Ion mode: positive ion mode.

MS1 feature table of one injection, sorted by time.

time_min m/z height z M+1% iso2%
7.97 190.107 2.3e3 - - -
7.98 230.141 2.5e3 - - -
7.98 840.522 1.9e3 - - -
7.98 283.172 1.6e3 - - -
7.99 534.391 2.4e3 - - -
7.99 315.190 1.6e3 - - -
7.99 728.564 4.1e3 - - -
7.99 517.387 1.8e3 - - -
7.99 329.270 1.7e3 - - -
8.00 171.147 1.9e3 - - -
8.01 393.213 6.8e3 - - -
8.01 280.096 6.8e3 - - -
8.01 310.312 6.3e3 - - -
8.01 100.111 3.7e3 - - -
8.01 132.055 3.0e3 - - -
8.01 382.318 2.6e3 - - -
8.01 772.615 5.2e3 - - -
8.01 111.020 5.0e3 - - -
8.01 733.554 4.4e3 - - -
8.01 735.571 4.3e3 - - -
8.01 112.017 2.5e3 - - -
8.01 745.594 2.5e3 - - -
8.01 282.281 2.3e3 - - -
8.01 852.564 2.3e3 - - -
8.01 399.250 2.1e3 - - -
8.01 623.533 1.9e3 - - -
8.01 837.494 1.7e3 - - -
8.01 575.505 1.7e3 - - -
8.02 377.241 8.3e3 1 21 -
8.02 876.575 3.5e3 - - -
8.02 814.636 3.4e3 - - -
8.02 802.519 2.6e3 - - -
8.02 722.509 2.4e3 - - -
8.02 865.517 2.4e3 - - -
8.02 792.561 2.3e3 - - -
8.02 922.482 1.8e3 - - -
8.02 242.282 1.7e3 - - -
8.02 838.630 1.6e3 - - -
8.02 638.449 1.6e3 - - -
8.02 893.558 5.7e3 1 40 -
8.02 720.580 2.1e3 - - -
8.02 353.146 1.6e3 - - -
8.03 763.605 4.4e3 - - -
8.03 360.323 2.4e3 - - -
8.03 321.313 2.2e3 - - -
8.03 797.518 2.1e3 - - -
8.03 421.234 1.8e3 - - -
8.03 517.393 1.7e3 - - -
8.04 422.302 5.6e3 - - -
8.04 230.141 2.4e3 - - -
8.04 667.560 2.3e3 1 61 -
8.04 282.277 2.3e3 - - -
8.04 239.149 1.7e3 - - -
8.04 866.527 1.7e3 - - -
8.04 371.265 1.6e3 - - -
8.04 204.126 1.5e3 - - -
8.05 604.434 2.0e3 1 54 -
8.06 560.412 3.3e3 - - -
8.06 429.340 1.8e3 1 45 -
8.06 315.193 1.6e3 - - -
8.06 882.491 5.0e3 - - -
8.07 728.571 4.8e3 - - -
8.07 560.418 3.1e3 - - -
8.07 271.151 2.2e3 - - -
8.07 364.258 2.1e3 - - -
8.07 258.133 2.1e3 - - -
8.07 236.073 4.4e3 - - -
8.07 167.987 2.4e3 - - -
8.07 775.615 1.7e3 - - -
8.08 707.546 1.7e3 - - -
8.08 889.526 3.1e3 - - -
8.09 731.539 7.9e3 - - -
8.09 836.611 5.4e3 - - -
8.09 820.522 3.9e3 1 44 -
8.09 865.520 2.3e3 - - -
8.09 327.199 2.2e3 - - -
8.09 773.618 1.9e3 - - -
8.09 601.512 1.7e3 - - -
8.09 841.528 1.6e3 - - -
8.09 851.559 7.5e3 - - -
8.09 796.586 5.2e3 - - -
8.09 876.563 4.4e3 - - -
8.09 872.537 2.5e3 - - -
8.09 729.584 2.4e3 - - -
8.09 878.580 2.0e3 1 54 52
8.09 764.545 2.0e3 - - -
8.09 913.528 1.6e3 - - -
8.10 413.266 9.9e3 - - -
8.10 748.525 9.7e3 - - -
8.10 568.566 8.6e3 1 36 -
8.10 718.574 2.9e3 - - -
8.10 437.188 2.7e3 - - -
8.10 818.598 2.0e3 - - -
8.10 745.483 2.0e3 - - -
8.10 755.538 6.0e3 - - -
8.10 626.395 4.1e3 1 25 -
8.10 713.445 4.0e3 - - -
8.10 466.533 3.2e3 1 33 -
8.10 630.445 2.8e3 1 34 -
8.10 218.148 2.7e3 - - -
